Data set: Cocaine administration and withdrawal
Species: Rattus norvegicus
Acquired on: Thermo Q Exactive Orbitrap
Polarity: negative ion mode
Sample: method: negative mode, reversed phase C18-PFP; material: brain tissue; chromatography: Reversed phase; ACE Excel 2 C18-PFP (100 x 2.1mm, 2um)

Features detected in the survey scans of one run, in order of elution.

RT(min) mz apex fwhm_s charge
5.33 293.2 1.8e5 2 -
5.33 519.2 1.1e5 3 -
5.33 895.1 8.0e4 2 -
5.33 393.1 6.8e4 4 -
5.33 645.5 5.5e4 2 -
5.33 476.5 5.5e4 2 -
5.34 619.3 4.7e6 1 1
5.34 520.3 3.5e5 3 -
5.34 684.3 9.2e4 2 -
5.34 286.1 7.5e4 2 -
5.34 307.4 6.1e4 3 -
5.34 875.1 5.7e4 2 -
5.34 595.3 3.6e6 2 1
5.34 495.0 3.0e6 1 1
5.34 365.5 1.8e5 2 -
5.34 337.1 6.8e4 4 -
5.35 241.3 1.2e7 2 1
5.35 556.7 6.8e5 3 -
5.35 315.4 2.0e5 1 1
5.35 332.4 1.4e5 1 -
5.35 269.2 5.7e4 1 -
5.36 327.2 9.3e6 2 1
5.36 532.9 1.2e6 2 1
5.36 483.0 4.0e5 1 -
5.36 291.3 1.9e5 1 -
5.36 545.1 1.2e5 3 -
5.36 653.4 7.6e4 2 -
5.36 568.5 7.4e4 2 -
5.36 648.8 6.3e4 3 -
5.36 630.7 1.8e6 2 1
5.36 654.5 3.1e5 2 -
5.36 235.2 8.0e4 1 -
5.37 303.2 5.8e7 2 1
5.37 558.9 1.6e7 2 1
5.37 582.8 1.4e7 2 1
5.37 607.9 3.4e6 1 -
5.37 558.1 2.8e6 2 -
5.37 581.7 1.3e6 2 -
5.37 481.4 7.2e5 2 1
5.37 605.4 6.5e5 2 -
5.37 581.0 5.0e5 2 -
5.37 629.5 4.0e5 2 -
5.37 784.8 3.2e5 2 -
5.37 324.4 3.0e5 2 -
5.37 611.1 2.4e5 2 -
5.37 636.0 1.8e5 2 -
5.37 349.0 1.7e5 2 -
5.37 121.1 6.6e4 2 -
5.37 787.0 6.6e4 3 -
5.38 279.3 8.5e7 2 1
5.38 582.7 9.0e6 3 1
5.38 339.2 1.5e6 2 1
5.38 325.1 5.2e5 3 -
5.38 662.2 3.8e5 2 -
5.38 637.1 1.3e5 2 -
5.38 749.3 6.5e4 2 -
5.38 638.3 6.1e5 2 1
5.38 546.2 5.9e5 1 -
5.38 291.3 3.3e5 2 1
5.38 621.4 2.9e5 2 1
5.38 633.7 1.8e5 4 -
5.38 340.2 1.6e5 3 -
5.38 297.3 1.1e5 2 -
5.38 348.6 9.6e4 2 -
5.39 267.3 1.7e7 2 1
5.39 547.0 3.4e6 2 1
5.39 608.8 2.2e6 2 1
5.39 313.0 2.5e5 2 1
5.39 472.3 1.4e5 1 -
5.39 572.5 1.1e5 2 1
5.39 496.4 8.1e4 2 -
5.39 329.3 4.4e7 1 1
5.39 658.8 2.9e6 1 1
5.39 596.4 6.1e5 2 -
5.39 112.0 1.2e5 2 -
5.39 445.5 8.7e4 7 -
5.40 584.7 1.1e6 2 -
5.40 534.9 8.9e5 2 -
5.40 351.3 1.8e5 3 -
5.40 286.4 1.8e5 2 -
5.40 317.4 8.9e4 2 -
5.40 656.7 6.8e4 2 -
5.40 413.0 5.7e4 1 -
5.40 483.4 5.5e4 3 -
5.41 221.3 9.0e4 3 -
5.41 522.2 2.7e6 2 1
5.41 862.6 4.3e5 2 -
5.41 544.4 2.5e5 2 -
5.41 612.3 2.0e5 6 -
5.41 435.5 1.8e5 2 -
5.41 367.5 1.2e5 2 -
5.41 287.8 9.1e4 2 -
5.41 366.4 6.5e4 2 -
5.42 255.2 1.2e8 2 1
5.42 511.0 3.2e7 2 1
5.42 305.2 2.6e7 2 1
5.42 560.8 6.3e6 2 -
5.42 597.3 2.7e6 2 1
5.42 610.8 1.4e6 2 1
5.42 301.0 8.0e5 3 1
5.42 637.0 4.8e5 3 -
5.42 507.2 9.9e4 3 -
5.42 872.7 8.4e4 2 -
5.42 319.1 7.6e4 3 -
5.42 601.2 5.6e4 2 -
5.43 635.9 1.7e5 3 -
5.43 368.1 1.2e5 2 -
5.43 557.8 1.1e5 3 -
5.43 347.2 6.1e4 3 -
5.44 536.8 8.7e6 3 -
5.44 293.3 5.4e5 1 -
5.44 473.4 2.7e6 2 1
5.44 548.9 4.9e5 3 -
5.45 326.9 1.4e6 2 1
5.45 585.5 5.5e5 2 -
5.45 587.5 3.6e5 3 -
5.45 352.9 1.3e5 1 -
5.46 281.3 1.5e8 2 1
5.46 562.9 6.7e7 2 1
5.46 562.1 1.5e7 2 -
5.46 586.6 4.7e5 5 -
5.46 614.1 4.1e5 2 1
5.46 802.5 3.2e5 2 -
5.46 727.4 1.7e5 2 -
5.46 863.6 1.5e5 2 -
5.46 574.9 8.7e4 2 -
5.46 623.0 6.7e4 3 -
5.46 498.3 2.0e6 2 1
5.46 627.0 2.5e5 2 1
5.46 314.1 2.2e5 2 -
5.46 685.4 1.4e5 2 1
5.46 602.5 9.5e4 4 -
5.46 479.5 5.5e4 3 -
5.46 790.4 5.5e4 1 -
5.47 537.5 8.4e4 3 -
5.47 951.1 6.7e4 2 -
5.48 551.0 1.8e6 2 1
5.48 640.3 1.4e6 2 1
5.48 613.0 7.0e5 4 -
5.48 550.1 4.9e5 3 -
5.48 475.4 1.7e5 4 -
5.48 603.0 1.0e5 3 1
5.48 612.3 4.9e5 2 -
5.48 663.0 3.1e5 2 1
5.48 602.0 8.4e4 2 -
5.49 331.3 1.2e7 2 1
5.49 538.9 3.1e5 4 1
5.49 248.2 2.3e5 2 1
5.49 301.5 9.8e4 2 -
5.49 599.8 7.6e4 2 -
5.49 446.5 5.9e4 2 -
5.50 302.5 1.3e5 2 -
5.50 299.4 7.7e4 2 -
5.50 889.1 6.0e4 5 1
5.50 319.3 4.3e5 2 1
5.51 450.3 1.1e6 2 1
5.51 205.2 8.5e5 2 1
5.51 901.0 1.2e5 1 1
5.51 923.4 5.7e4 1 -
5.51 269.3 1.9e7 3 1
5.51 539.2 2.2e5 3 -
5.51 576.9 1.9e5 1 1
5.51 314.9 1.2e5 3 -
5.51 339.1 7.1e4 3 -
5.51 352.9 6.7e4 3 -
5.51 533.6 5.7e4 2 -
5.52 307.3 5.0e6 2 1
5.52 476.3 3.8e5 2 -
5.52 927.1 6.6e4 2 -
5.52 349.3 5.8e4 3 1
5.53 357.3 6.2e5 1 1
5.53 876.3 6.4e4 5 -
5.54 832.7 5.9e4 4 -
5.55 295.3 4.7e6 2 1
5.55 500.3 1.3e6 2 1
5.55 583.6 5.3e4 1 1
5.56 912.6 6.5e4 5 1
5.56 674.7 5.7e4 4 -
5.56 614.2 2.1e5 2 -
5.56 613.2 1.4e5 2 -
5.56 559.6 1.4e5 2 -
5.56 334.4 1.0e5 2 -
5.56 976.6 9.0e4 2 -
5.57 318.5 4.5e7 2 1
5.57 637.5 4.0e6 2 1
5.57 636.5 2.3e6 2 -
5.57 476.3 2.1e6 2 1
5.57 635.4 5.0e5 2 -
5.57 363.3 2.0e5 2 -
5.57 634.4 1.8e5 3 -
5.57 975.5 7.1e4 2 -
5.58 317.7 1.4e7 2 -
5.58 316.6 1.2e6 3 -
5.58 364.2 4.1e5 2 1
5.58 952.8 1.8e5 3 1
5.58 581.8 7.0e4 2 -
5.58 648.5 6.5e4 3 -
5.58 602.2 2.3e6 2 1
5.58 333.3 2.6e5 3 -
5.58 634.8 1.0e5 3 -
5.58 560.8 6.1e4 2 -
5.59 601.4 5.5e5 2 -
5.59 615.0 1.2e5 4 -
5.59 825.3 1.2e5 1 1
5.59 582.8 8.9e4 2 -
5.60 283.3 7.4e7 2 1
5.60 328.9 9.6e5 2 1
5.60 615.9 3.5e5 2 -
5.60 564.9 2.5e5 3 -
5.60 607.1 1.9e5 2 -
5.60 617.2 1.5e5 2 -
5.60 395.6 1.3e5 3 -
5.60 911.5 1.3e5 2 -
5.60 629.2 7.5e4 1 1
5.60 368.1 6.3e4 2 -
5.60 586.1 5.6e4 2 -
5.60 760.5 5.2e4 2 -
5.60 566.9 8.6e6 2 1
5.60 353.5 1.2e5 4 1
5.60 367.0 1.2e5 2 -
5.60 824.5 1.1e5 2 -
5.60 729.1 8.9e4 1 1
5.60 628.4 7.1e4 3 -
5.60 800.7 6.0e4 3 -
5.61 566.1 1.3e6 2 -
5.61 346.4 1.1e5 33 -
5.61 464.3 7.2e4 3 1
5.61 323.3 7.0e4 4 -
5.61 381.1 6.7e4 2 -
5.61 590.8 6.3e4 2 -
5.62 591.9 1.7e5 2 1
5.62 578.1 1.6e5 2 1
5.62 875.1 9.5e4 4 -
5.62 645.6 6.7e4 9 -
5.64 309.3 4.2e6 2 1
5.64 359.3 9.7e4 2 1
5.64 219.2 8.1e4 3 1
5.65 363.2 3.5e5 2 1
5.65 345.3 3.0e5 42 -
5.65 275.3 1.8e5 2 1
5.65 257.2 1.2e5 2 1
5.65 392.5 6.4e4 2 1
5.66 478.3 8.7e5 2 1
5.66 295.3 1.7e5 2 -
5.67 568.0 3.3e5 2 1
5.67 554.1 2.9e5 2 1
5.67 617.8 7.0e4 2 -
5.68 297.3 5.8e5 2 1
5.68 452.3 3.0e5 2 1
5.68 889.2 5.8e4 6 -
5.68 875.4 8.3e4 4 -
5.69 580.1 1.1e5 2 1
5.69 593.9 9.5e4 2 1
5.71 831.6 6.1e4 13 -
5.72 335.4 6.1e4 2 1
5.72 478.4 4.3e6 2 1
5.72 297.3 7.6e5 2 1
5.72 957.1 6.1e5 2 1
5.72 956.4 1.2e5 2 -
5.72 979.4 1.1e5 2 1
5.73 695.4 2.5e5 2 1
5.74 618.0 3.4e5 2 1
5.74 604.0 2.3e5 2 1
5.74 561.9 1.1e5 3 1
5.75 875.6 7.7e4 2 -
5.76 594.0 5.4e5 2 1
5.77 580.1 4.5e5 2 1
5.77 418.6 2.4e5 2 -
5.77 417.6 6.9e4 3 -
5.77 564.5 5.7e4 3 1
5.77 663.8 5.5e4 2 -
5.77 389.2 2.0e6 2 1
5.77 283.2 9.6e5 2 1
5.77 301.3 6.9e5 2 1
5.77 315.2 2.7e5 2 1
5.77 375.0 1.9e5 2 1
5.77 407.0 1.9e5 2 1
5.77 239.3 8.9e4 2 1
5.77 323.4 6.8e4 3 1
5.77 403.2 6.3e4 2 1
5.79 415.4 2.5e5 8 1
5.81 394.8 7.2e5 2 1
5.81 350.9 6.8e5 2 1
5.81 259.3 5.9e5 2 1
5.81 393.7 1.6e5 2 -
5.81 382.9 1.3e5 2 1
5.81 818.4 5.4e4 3 -
5.82 277.3 2.2e6 2 1
5.82 365.2 7.4e5 2 1
5.82 291.2 1.9e5 2 1
5.82 749.1 1.7e5 10 -
5.82 273.2 6.4e4 2 1
5.83 756.7 7.7e4 2 1
5.85 735.2 3.6e5 9 1
5.85 750.1 6.1e4 10 -
5.85 757.0 7.3e4 8 -
5.85 400.9 6.0e4 3 -
5.86 818.9 5.7e4 5 1
5.87 445.4 1.6e5 31 -
5.87 356.8 9.5e4 2 1
5.87 311.4 4.2e6 2 1
5.89 253.2 1.3e6 3 1
5.89 370.8 3.4e5 3 1
5.89 326.9 2.9e5 3 1
5.89 326.3 9.3e4 2 -
5.89 595.9 9.0e4 2 1
5.89 734.5 8.2e4 7 -
5.89 369.7 6.2e4 4 -
5.90 582.1 1.2e5 2 1
5.90 596.1 9.4e4 2 1
5.91 337.4 1.2e5 3 1
5.92 415.2 3.0e5 3 -
5.92 556.1 1.4e5 2 1
5.92 570.0 1.3e5 2 1
5.93 352.9 7.2e4 3 1
5.93 309.3 5.7e4 2 1
5.94 480.3 3.5e5 2 1
5.94 279.3 2.6e5 2 1
5.94 396.8 7.9e4 2 1
5.95 367.4 3.2e5 4 1
5.95 408.6 1.4e5 2 -
5.95 420.5 6.0e5 3 -
5.96 391.2 2.2e6 2 1
5.96 303.3 2.1e6 2 1
5.96 285.2 1.8e6 2 1
5.96 377.0 9.0e5 2 1
5.96 420.7 8.6e5 2 1
5.96 317.2 3.0e5 2 1
5.96 419.6 1.9e5 2 -
5.96 394.5 6.2e4 2 -
5.96 91.0 6.0e4 2 -
5.97 409.0 3.7e5 3 1
5.97 299.2 1.5e5 2 1
5.97 976.1 5.9e4 2 -
5.97 965.2 2.5e5 2 1
5.99 355.3 1.6e5 2 1
5.99 385.0 6.2e4 3 1
6.00 582.1 6.4e5 3 1
6.00 596.0 6.4e5 3 1
6.00 311.4 1.4e5 4 1
6.00 674.7 6.6e4 28 -
6.00 435.3 6.5e4 2 -
6.00 566.1 5.6e4 3 -
6.00 396.8 9.8e5 2 1
6.00 352.2 1.9e5 3 -
6.00 595.5 1.7e5 3 -
6.00 603.9 5.9e4 3 1
6.00 687.7 5.4e4 3 -
6.01 279.3 2.8e6 3 1
6.01 352.9 8.7e5 3 1
6.01 395.7 9.6e4 3 -
6.05 325.3 1.2e5 3 -
6.05 326.5 5.3e4 2 -
6.05 446.6 1.3e5 3 1
6.05 874.8 8.8e4 4 -
6.05 403.3 8.5e4 3 1
6.06 417.2 4.3e5 3 1
6.06 329.3 1.7e5 3 1
6.07 888.6 2.0e5 9 1
6.08 267.3 7.6e4 2 1
6.10 875.3 1.3e5 15 -
6.10 533.5 8.9e4 3 1
6.10 527.4 8.0e4 3 1
6.10 887.6 2.9e5 9 -
6.10 536.6 9.6e4 12 -
6.13 409.4 1.6e5 4 1
6.14 716.5 7.1e4 11 -
6.15 925.2 2.3e5 4 1
6.15 876.4 8.9e4 10 -
6.15 926.0 7.3e4 6 -
6.15 305.3 1.8e5 3 1
6.15 874.8 9.1e4 8 -
6.15 936.1 6.6e4 4 1
6.16 615.5 1.8e5 3 1
6.21 863.7 1.1e5 4 1
6.22 281.3 4.2e5 3 1
6.22 398.8 1.1e5 2 1
6.22 354.9 1.0e5 3 1
6.23 761.3 8.4e4 3 1
6.27 400.9 5.3e4 4 1
